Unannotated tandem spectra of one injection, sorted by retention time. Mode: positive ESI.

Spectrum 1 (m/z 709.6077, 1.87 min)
{86.0976, 3}
{184.0815, 100}
{185.0839, 66}
{186.0833, 36}
{187.0873, 8}

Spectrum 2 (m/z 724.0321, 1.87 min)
{86.1003, 6}
{146.9878, 6}
{184.0777, 52}
{185.0800, 11}
{450.3151, 16}
{451.3147, 6}
{476.3219, 11}
{477.3346, 6}
{522.4863, 6}
{541.4479, 11}
{583.4970, 8}
{596.4102, 8}
{596.9148, 6}
{609.9157, 6}
{665.4391, 31}
{706.5537, 6}
{709.5604, 13}
{724.0312, 100}

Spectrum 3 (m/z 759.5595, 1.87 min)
{184.0796, 100}
{185.0820, 11}

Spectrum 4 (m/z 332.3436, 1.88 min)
{58.0705, 19}
{91.0572, 97}
{122.0824, 6}
{156.9711, 6}
{165.1660, 6}
{189.8288, 6}
{190.8506, 6}
{205.0834, 6}
{233.0697, 5}
{234.1157, 5}
{236.8416, 5}
{239.9555, 5}
{240.2756, 66}
{241.0976, 5}
{241.2591, 5}
{249.9563, 6}
{268.3329, 6}
{332.3480, 100}

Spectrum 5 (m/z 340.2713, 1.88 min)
{55.0552, 9}
{60.0599, 9}
{60.9926, 9}
{67.9722, 9}
{69.0751, 9}
{73.0710, 9}
{79.0548, 17}
{83.0873, 17}
{96.0840, 26}
{113.1091, 17}
{114.0918, 26}
{209.1730, 98}
{226.2038, 26}
{227.1814, 26}
{228.1632, 26}
{240.2821, 17}
{322.2645, 100}
{332.3454, 17}

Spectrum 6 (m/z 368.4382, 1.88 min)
{60.0828, 5}
{101.0649, 10}
{114.0933, 5}
{123.0689, 5}
{147.0985, 5}
{176.1527, 5}
{193.9559, 5}
{199.2527, 5}
{225.7855, 5}
{244.1667, 10}
{264.8634, 5}
{267.2084, 5}
{275.0879, 5}
{278.9004, 5}
{322.2620, 10}
{340.3974, 10}
{348.8109, 10}
{368.4370, 100}

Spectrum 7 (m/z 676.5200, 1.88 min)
{184.0796, 100}
{676.5203, 34}

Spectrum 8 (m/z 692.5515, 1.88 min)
{184.0815, 100}
{692.5554, 50}

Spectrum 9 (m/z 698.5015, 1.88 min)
{184.0815, 100}
{551.5173, 3}
{639.4186, 5}
{692.5627, 99}
{698.5078, 16}

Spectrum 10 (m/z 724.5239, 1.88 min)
{86.0963, 12}
{125.0930, 4}
{146.9827, 4}
{152.0380, 4}
{157.0133, 4}
{184.0815, 20}
{185.0800, 4}
{450.3062, 8}
{476.3372, 8}
{515.4302, 8}
{541.4609, 8}
{583.4800, 8}
{597.4162, 8}
{639.4399, 8}
{665.4355, 23}
{681.4714, 8}
{698.5078, 20}
{724.5229, 100}

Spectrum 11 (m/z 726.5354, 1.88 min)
{86.0963, 1}
{146.9861, 4}
{184.0796, 2}
{521.4749, 1}
{543.4576, 6}
{585.5255, 1}
{667.4563, 18}
{724.2846, 1}
{724.5153, 2}
{726.5443, 100}

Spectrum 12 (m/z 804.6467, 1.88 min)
{184.0815, 31}
{521.4974, 4}
{543.4576, 6}
{667.4563, 27}
{726.5367, 100}
{786.6395, 3}

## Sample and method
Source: Homo sapiens
MS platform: ABI Sciex 6600 TripleTOF
Preparation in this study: Cells extracted with acetonitrile:methanol:water 2:2:1 with labeled internal standards, homogenized, sonicated, dried, reconstituted in 50% acetonitrile; HILIC (BEH Amide) UPLC with TripleTOF 6600 IDA, positive mode.
Study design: Untargeted metabolomics of MCF-7 breast cancer cells comparing control cells with YEATS4 knockdown cells. The study tests how this histone crotonylation reader affects fatty acid metabolism. Pooled QC samples were also run.
Genotype: YEATS9 knockdown
Material: breast cancer cells
Strain: MCF-7
Study: Untargeted metabolomic profile in control and YEATS4 knockdown MCF-7 cells
Accession: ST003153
